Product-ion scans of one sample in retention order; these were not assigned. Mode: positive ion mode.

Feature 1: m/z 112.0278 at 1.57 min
56.965:162 57.034:26 70.029:45 70.942:32 74.975:23 75.010:192 84.015:999 90.015:72 93.020:848 95.060:27 96.008:20 99.020:42 112.028:25

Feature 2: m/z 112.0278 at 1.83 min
56.965:162 57.034:25 70.942:46 74.975:25 75.010:167 84.015:999 90.015:68 93.020:802 95.060:67 99.020:32

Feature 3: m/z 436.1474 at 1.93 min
128.071:20 163.028:23 219.054:917 220.057:22 235.026:195 237.064:999 238.068:23 253.036:46 255.031:129 260.081:49 362.111:369 436.148:47

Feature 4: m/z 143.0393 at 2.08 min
55.055:29 60.958:22 78.997:35 84.960:36 97.008:129 97.065:33 98.060:189 102.013:68 102.022:60 118.968:25 120.024:999 143.039:21

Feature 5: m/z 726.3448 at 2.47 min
230.138:22 268.086:160 286.096:715 304.107:62 309.111:23 497.217:999

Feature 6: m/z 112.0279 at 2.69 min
56.965:226 69.034:30 70.029:27 70.942:38 75.010:209 83.060:27 84.015:999 88.004:81 88.023:31 90.015:31 93.020:991 95.024:28 95.061:197 99.021:35

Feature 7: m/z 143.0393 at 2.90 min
56.965:26 60.958:26 70.013:29 78.997:35 79.018:278 88.023:170 97.008:128 102.013:60 102.022:24 120.024:999 143.041:31

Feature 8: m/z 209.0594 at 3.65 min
84.960:408 102.970:69 123.023:198 125.986:127 133.008:63 135.023:734 143.997:112 147.023:38 153.034:253 161.039:95 173.039:438 181.134:45 191.049:73 209.060:999

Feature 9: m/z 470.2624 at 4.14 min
83.086:38 126.091:79 166.086:126 180.102:72 303.169:26 344.172:80 345.148:45 345.181:999 470.265:343

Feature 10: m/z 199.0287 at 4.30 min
74.096:119 78.997:38 97.008:96 100.076:29 106.992:505 115.964:136 125.003:999 126.955:24 128.951:39 130.008:54 133.974:28 148.019:64 158.003:814 176.013:323

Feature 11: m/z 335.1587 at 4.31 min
138.091:148 176.107:168 192.102:250 207.113:999 208.120:218 209.128:137 210.112:191 217.133:183 233.129:152 271.144:174 285.123:131 289.154:215 317.149:433 335.158:516

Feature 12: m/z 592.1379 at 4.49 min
86.096:39 180.102:53 299.141:48 299.176:212 343.166:266 344.169:58 424.124:35 466.233:70 469.405:38 533.127:853 579.323:45 592.140:999

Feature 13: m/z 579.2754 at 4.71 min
117.838:38 180.101:48 390.166:41 520.242:360 538.250:365 556.262:999

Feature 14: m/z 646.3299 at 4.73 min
126.091:95 148.076:637 162.092:64 166.086:125 180.102:999 182.118:148 206.081:61 208.097:207 247.180:84 260.128:137 278.138:221 333.180:67 443.217:139 461.228:205

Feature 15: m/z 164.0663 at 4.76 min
82.014:187 100.024:999 105.034:70 115.087:219 118.035:336 121.958:67 123.040:153 123.955:36 131.002:33 132.049:26 136.076:22 141.051:50 149.012:117 164.070:40

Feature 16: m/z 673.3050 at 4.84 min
126.091:387 174.091:277 207.113:222 317.149:628 321.145:245 333.107:178 343.128:353 412.186:410 427.149:859 445.160:999 470.192:195 475.270:221 519.260:187 537.271:279

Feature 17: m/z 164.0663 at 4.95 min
82.014:199 100.024:999 105.034:75 115.087:100 118.035:332 121.958:61 123.040:146 123.955:44 131.002:22 141.051:56 149.012:44

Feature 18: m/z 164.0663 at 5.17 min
82.014:209 100.024:999 105.033:57 115.087:132 118.035:315 121.958:53 123.040:153 123.955:39 131.001:28 132.049:24 141.051:62 149.012:66

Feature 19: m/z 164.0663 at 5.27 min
82.014:199 100.024:999 105.033:62 115.087:104 118.035:332 121.958:58 123.040:156 123.955:37 131.001:31 141.051:55 149.012:47

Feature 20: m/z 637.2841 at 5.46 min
192.101:59 207.113:65 257.128:81 257.165:105 288.147:66 301.122:47 301.154:999 303.133:71 328.138:48 371.161:31 401.170:30 413.172:62 429.165:113 431.182:68

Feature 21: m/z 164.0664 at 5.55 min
82.014:204 100.024:999 105.034:56 115.087:117 118.035:341 121.958:55 123.040:170 123.955:36 131.001:21 141.051:67 149.012:54

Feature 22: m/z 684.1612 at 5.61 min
52.978:41 54.038:42 56.078:42 74.891:46 96.879:54 171.152:51 379.259:46 394.772:56 407.039:52 498.148:104 521.139:999 594.169:188

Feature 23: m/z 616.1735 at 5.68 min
202.084:999 203.087:75 269.128:55 311.137:743 312.139:130 313.152:359 315.168:307 316.171:51 323.136:199 325.152:129 355.262:120 356.262:40 557.162:394 616.177:588

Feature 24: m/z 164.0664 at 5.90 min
82.014:191 100.024:999 105.033:66 115.087:126 118.035:321 121.958:52 123.040:150 123.955:28 131.002:20 132.049:24 141.051:59 149.012:67

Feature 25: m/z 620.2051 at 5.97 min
125.096:45 128.875:48 227.129:184 230.248:53 392.664:51 397.221:62 561.192:464 620.209:999

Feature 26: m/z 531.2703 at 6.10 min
174.990:69 375.184:38 391.177:594 393.191:37 403.213:49 413.202:51 414.194:50 429.192:51 431.210:49 447.204:999 449.218:30 465.214:143 483.223:57 488.231:74

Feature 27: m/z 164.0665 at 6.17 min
82.014:203 95.086:23 100.024:999 105.034:101 107.086:28 115.087:110 118.035:306 118.086:28 121.958:45 123.040:169 123.955:24 132.049:27 141.051:61 149.012:49

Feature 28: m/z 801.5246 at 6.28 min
411.250:999 412.254:707 413.264:610

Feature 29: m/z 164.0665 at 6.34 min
82.014:191 100.024:999 105.033:68 115.087:95 118.035:337 121.958:42 123.040:172 123.955:29 131.001:21 141.051:64 149.012:38

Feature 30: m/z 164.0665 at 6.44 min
82.014:202 100.024:999 105.034:69 115.087:94 118.035:355 121.958:45 123.040:183 123.955:27 141.051:65 149.012:54

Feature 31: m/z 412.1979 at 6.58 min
170.995:192 173.011:280 174.990:483 185.011:354 189.006:957 203.021:523 217.037:197 227.058:242 228.065:999 245.068:319 256.059:239 257.104:170 261.063:249 371.171:585

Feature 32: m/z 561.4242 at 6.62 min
62.942:65 115.865:53 159.092:93 170.021:144 188.071:999 196.015:52 205.097:584 321.258:117 339.268:212

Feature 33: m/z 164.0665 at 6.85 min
82.014:205 100.024:999 105.033:76 115.087:125 118.035:323 121.958:34 123.040:161 123.954:23 131.002:26 141.051:56 149.012:60

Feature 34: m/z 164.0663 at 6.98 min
82.014:182 100.024:999 105.033:69 115.087:103 118.035:339 121.958:33 123.040:175 141.051:64 149.012:40

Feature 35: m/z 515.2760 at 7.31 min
80.948:49 185.011:59 198.975:155 203.021:323 341.175:46 359.188:52 399.184:54 411.178:41 413.198:151 415.214:999 423.188:242 431.210:139 433.225:59 497.365:201

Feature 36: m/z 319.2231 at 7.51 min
80.948:81 132.853:80 154.072:69 204.982:101 222.993:513 252.763:77 319.223:999

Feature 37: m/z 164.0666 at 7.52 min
82.014:197 100.024:999 105.033:122 115.087:81 118.035:319 123.040:178 141.051:67 149.012:29

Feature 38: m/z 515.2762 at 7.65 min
203.021:151 339.161:79 341.177:101 357.173:129 359.188:186 369.208:81 413.198:382 415.214:999 433.225:672 451.234:286 453.333:150 469.246:613 474.252:116 497.324:95

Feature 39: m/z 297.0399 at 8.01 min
113.071:679 171.021:417 187.016:346 189.032:283 201.072:126 205.027:104 212.047:77 215.011:999 228.020:248 229.027:41 230.035:49 233.022:558 256.037:155 274.025:135

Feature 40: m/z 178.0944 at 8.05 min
58.066:168 88.022:138 91.054:30 111.968:124 119.049:349 121.101:27 128.951:75 137.069:999 146.961:27 155.975:252

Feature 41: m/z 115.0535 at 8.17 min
56.050:123 58.065:999 87.092:682

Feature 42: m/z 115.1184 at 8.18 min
56.050:126 58.065:999 87.092:674

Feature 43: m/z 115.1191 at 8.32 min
56.050:139 58.065:999 87.092:628

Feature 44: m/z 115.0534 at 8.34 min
56.050:133 58.065:999 87.092:694

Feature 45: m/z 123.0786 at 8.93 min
81.045:38 82.053:999 123.079:86

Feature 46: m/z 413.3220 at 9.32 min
50.958:9 356.297:12 371.162:263 372.165:189 373.159:18 413.324:999

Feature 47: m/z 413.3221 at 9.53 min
53.912:18 371.163:236 372.165:162 373.269:90 413.323:999

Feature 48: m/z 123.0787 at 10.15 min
81.045:46 82.053:999 95.060:30 123.080:56

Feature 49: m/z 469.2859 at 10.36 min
128.954:23 186.065:21 386.181:30 401.300:999 427.316:423 428.319:147

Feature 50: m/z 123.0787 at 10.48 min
81.045:37 82.053:999 83.060:23 95.061:25 123.080:32

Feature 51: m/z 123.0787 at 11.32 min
81.045:48 82.053:999 123.079:52

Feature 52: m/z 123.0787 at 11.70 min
81.045:62 82.053:999 95.060:27 123.079:42

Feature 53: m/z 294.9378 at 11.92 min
80.948:142 90.977:821 113.071:574 158.964:267 169.026:557 184.889:316 185.021:312 185.889:58 187.037:255 203.031:62 213.016:999 226.024:80 231.026:424 254.042:168

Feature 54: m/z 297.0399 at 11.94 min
85.076:32 113.071:663 171.021:548 187.016:338 189.032:268 205.027:89 212.048:84 215.011:999 228.020:219 229.027:28 230.035:39 233.022:490 256.037:125 274.025:109

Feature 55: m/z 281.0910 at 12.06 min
84.960:197 102.970:26 171.044:21 189.054:34 199.039:473 217.049:999 235.060:99 240.065:116

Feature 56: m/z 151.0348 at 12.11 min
87.004:242 88.004:845 96.020:179 97.009:437 100.024:172 108.056:295 111.020:999 113.071:270 113.964:133 115.964:255 119.063:696 128.019:213 133.974:136 138.980:148

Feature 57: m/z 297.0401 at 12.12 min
113.071:838 170.025:207 171.021:276 187.016:209 189.032:164 201.072:999 214.015:168 215.011:546 228.020:559 232.025:148 232.928:297 233.021:277 250.938:159 274.025:252

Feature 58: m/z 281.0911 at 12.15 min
84.960:176 102.970:29 189.054:31 199.039:426 217.049:999 235.060:96 240.065:130

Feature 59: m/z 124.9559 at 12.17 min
60.958:394 72.009:119 81.014:999 83.060:118 90.020:831 99.025:50 102.022:31 104.030:40

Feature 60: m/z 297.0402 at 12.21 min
113.071:999 171.021:512 187.016:369 189.032:260 201.072:609 212.048:74 214.976:175 215.011:959 228.020:459 230.035:76 232.985:122 233.021:418 256.037:114 274.025:228

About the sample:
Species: Hyaena hyaena
Mass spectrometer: Q Exactive
Extract: 50% methanol
Material: feces
Method: LC-MS/MS, Q Exactive, DDA
Data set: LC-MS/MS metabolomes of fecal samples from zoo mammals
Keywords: Feces
